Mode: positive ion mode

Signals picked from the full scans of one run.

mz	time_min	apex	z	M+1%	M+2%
112.967	14.64	8.1e0	-	-	-
564.563	14.65	3.8e1	-	-	-
142.993	14.65	2.9e1	-	-	-
526.520	14.65	3.4e1	-	-	-
101.070	14.65	3.3e1	-	-	-
498.502	14.65	3.1e1	-	-	-
490.459	14.65	2.7e1	-	-	-
138.981	14.65	2.6e1	-	-	-
354.325	14.65	1.0e1	-	-	-
677.689	14.65	9.1e0	-	-	-
608.610	14.66	4.7e1	-	-	-
585.597	14.66	1.0e1	-	-	-
492.461	14.67	4.8e1	-	-	-
466.446	14.68	4.9e1	-	-	-
628.547	14.68	2.5e1	-	-	-
115.963	14.68	2.1e1	-	-	-
476.429	14.68	1.5e1	-	-	-
529.406	14.69	7.1e1	-	-	-
413.279	14.69	2.3e1	-	-	-
113.971	14.69	1.4e1	-	-	-
506.482	14.70	6.1e1	-	-	-
639.653	14.70	2.0e1	-	-	-
577.548	14.70	1.7e1	-	-	-
295.913	14.70	1.3e1	-	-	-
662.674	14.71	2.7e1	-	-	-
504.468	14.71	3.1e1	-	-	-
399.300	14.71	2.2e1	-	-	-
656.618	14.71	1.7e1	-	-	-
670.623	14.71	1.5e1	-	-	-
611.639	14.72	1.9e1	-	-	-
341.276	14.72	1.2e1	-	-	-
274.897	14.72	9.3e0	-	-	-
495.463	14.73	2.3e1	-	-	-
144.990	14.73	2.0e1	-	-	-
674.667	14.73	1.9e1	-	-	-
140.954	14.73	9.1e0	-	-	-
552.555	14.74	5.9e1	-	-	-
510.514	14.74	5.9e1	-	-	-
483.454	14.75	2.1e1	-	-	-
673.653	14.75	1.4e1	-	-	-
182.971	14.76	1.0e2	-	-	-
496.482	14.76	6.5e1	-	-	-
492.448	14.76	3.7e1	-	-	-
115.971	14.76	2.6e1	-	-	-
243.891	14.76	5.9e1	-	-	-
534.514	14.76	5.7e1	-	-	-
560.537	14.76	4.3e1	-	-	-
516.452	14.76	1.8e1	-	-	-
143.964	14.77	8.9e1	-	-	-
536.527	14.78	5.3e1	-	-	-
186.987	14.78	4.5e1	-	-	-
537.543	14.78	2.3e1	-	-	-
657.611	14.78	1.0e1	-	-	-
111.520	14.79	6.2e1	-	-	-
504.466	14.79	3.7e1	-	-	-
466.442	14.80	3.7e1	-	-	-
530.463	14.80	3.0e1	-	-	-
511.518	14.80	2.2e1	-	-	-
241.895	14.80	1.9e1	-	-	-
101.007	14.80	1.4e1	-	-	-
648.664	14.81	3.2e1	-	-	-
595.664	14.81	1.3e1	-	-	-
114.010	14.81	8.1e0	-	-	-
602.574	14.82	3.7e1	-	-	-
577.569	14.82	2.8e1	-	-	-
500.498	14.82	2.1e1	-	-	-
337.287	14.82	2.4e1	-	-	-
524.527	14.83	6.4e1	-	-	-
568.579	14.83	4.5e1	-	-	-
498.505	14.83	4.3e1	-	-	-
468.459	14.83	4.2e1	-	-	-
663.651	14.83	2.2e1	-	-	-
513.508	14.83	1.6e1	-	-	-
671.582	14.83	1.0e1	-	-	-
112.521	14.84	5.4e1	-	-	-
100.958	14.84	1.5e1	-	-	-
575.496	14.84	1.4e1	-	-	-
633.613	14.85	2.1e1	-	-	-
413.281	14.85	1.7e1	-	-	-
494.481	14.87	6.6e1	-	-	-
622.621	14.87	4.8e1	-	-	-
602.586	14.87	3.9e1	-	-	-
314.919	14.87	1.0e1	-	-	-
223.994	14.87	7.5e1	-	-	-
141.987	14.87	7.1e1	-	-	-
606.595	14.87	5.7e1	-	-	-
642.605	14.87	2.4e1	-	-	-
101.509	14.87	1.9e1	-	-	-
692.708	14.87	1.6e1	-	-	-
526.535	14.88	5.1e1	-	-	-
660.664	14.88	3.6e1	-	-	-
491.195	14.88	9.1e0	-	-	-
182.966	14.89	1.1e2	-	-	-
496.494	14.89	7.9e1	-	-	-
588.566	14.89	4.1e1	-	-	-
241.899	14.89	3.3e1	-	-	-
478.446	14.89	2.6e1	-	-	-
611.576	14.89	1.6e1	-	-	-
243.894	14.90	8.2e1	-	-	-
620.621	14.90	6.1e1	-	-	-
100.015	14.90	3.7e1	-	-	-
518.474	14.91	4.9e1	-	-	-
645.597	14.91	1.9e1	-	-	-
708.693	14.92	1.4e1	-	-	-
506.473	14.93	6.1e1	-	-	-
145.959	14.93	4.5e1	-	-	-
647.624	14.93	2.5e1	-	-	-
117.962	14.93	2.2e1	-	-	-
114.013	14.93	1.6e1	-	-	-
562.531	14.93	6.8e1	-	-	-
563.551	14.93	3.7e1	-	-	-
635.629	14.93	3.1e1	-	-	-
524.530	14.94	8.1e1	-	-	-
608.613	14.94	5.6e1	-	-	-
548.524	14.95	7.7e1	-	-	-
520.491	14.95	7.0e1	-	-	-
552.566	14.95	6.8e1	-	-	-
457.363	14.95	2.9e1	-	-	-
692.707	14.95	2.8e1	-	-	-
649.648	14.95	2.4e1	-	-	-
601.548	14.95	1.6e1	-	-	-
550.545	14.96	7.5e1	-	-	-
566.572	14.96	7.5e1	-	-	-
606.612	14.96	7.4e1	-	-	-
619.599	14.96	3.2e1	-	-	-
609.627	14.96	2.9e1	-	-	-
706.693	14.96	1.9e1	-	-	-
522.507	14.97	9.3e1	-	-	-
377.330	14.97	6.6e1	-	-	-
568.584	14.98	5.6e1	-	-	-
478.450	14.98	4.0e1	-	-	-
339.172	14.98	1.0e2	-	-	-
494.478	14.98	7.3e1	-	-	-
618.593	14.98	5.4e1	-	-	-
678.680	14.98	2.9e1	-	-	-
114.020	14.98	2.3e1	-	-	-
675.684	14.98	2.0e1	-	-	-
354.345	14.99	8.8e1	-	-	-
498.507	14.99	5.9e1	-	-	-
554.562	14.99	5.7e1	-	-	-
490.431	14.99	2.6e1	-	-	-
744.763	14.99	1.8e1	-	-	-
101.963	15.00	1.7e1	-	-	-
506.479	15.01	7.7e1	-	-	-
282.283	15.01	6.4e1	-	-	-
578.569	15.02	8.4e1	-	-	-
514.488	15.02	2.3e1	-	-	-
853.594	15.02	2.1e1	-	-	-
464.409	15.02	1.8e1	-	-	-
664.684	15.03	4.4e1	-	-	-
582.599	15.04	6.5e1	-	-	-
530.450	15.04	4.1e1	-	-	-
688.692	15.04	3.1e1	-	-	-
601.558	15.04	2.2e1	-	-	-
286.906	15.04	1.6e1	-	-	-
522.505	15.05	1.0e2	-	-	-
480.455	15.05	5.1e1	-	-	-
616.588	15.05	4.8e1	-	-	-
178.991	15.05	1.7e1	-	-	-
508.493	15.06	9.6e1	-	-	-
243.893	15.06	7.5e1	-	-	-
110.017	15.06	3.2e1	-	-	-
100.958	15.06	2.9e1	-	-	-
853.631	15.06	1.9e1	-	-	-
632.619	15.07	6.3e1	-	-	-
100.013	15.07	5.7e1	-	-	-
593.580	15.07	4.3e1	-	-	-
509.484	15.07	3.0e1	-	-	-
712.664	15.07	2.1e1	-	-	-
100.964	15.07	2.1e1	-	-	-
559.358	15.07	1.6e1	-	-	-
548.524	15.08	1.0e2	-	-	-
564.549	15.08	9.7e1	-	-	-
580.591	15.08	8.7e1	-	-	-
508.499	15.08	8.2e1	-	-	-
581.585	15.08	3.4e1	-	-	-
113.969	15.08	2.8e1	-	-	-
659.628	15.08	2.3e1	-	-	-
496.488	15.09	8.0e1	-	-	-
590.571	15.09	7.7e1	-	-	-
183.966	15.09	2.8e1	-	-	-
690.670	15.09	2.1e1	-	-	-
101.966	15.09	1.9e1	-	-	-
302.897	15.09	1.7e1	-	-	-
103.955	15.09	1.7e1	-	-	-
308.305	15.09	1.1e2	-	-	-
574.547	15.09	7.5e1	-	-	-
592.589	15.09	7.3e1	-	-	-
506.478	15.10	6.6e1	-	-	-
492.462	15.10	4.7e1	-	-	-
589.548	15.10	3.2e1	-	-	-
566.564	15.11	9.9e1	-	-	-
568.574	15.11	6.5e1	-	-	-
518.474	15.11	5.0e1	-	-	-
156.994	15.11	2.3e1	-	-	-
102.088	15.11	1.3e1	-	-	-
562.540	15.12	1.1e2	-	-	-
186.988	15.12	7.3e1	-	-	-
650.669	15.12	5.7e1	-	-	-
145.959	15.12	5.4e1	-	-	-
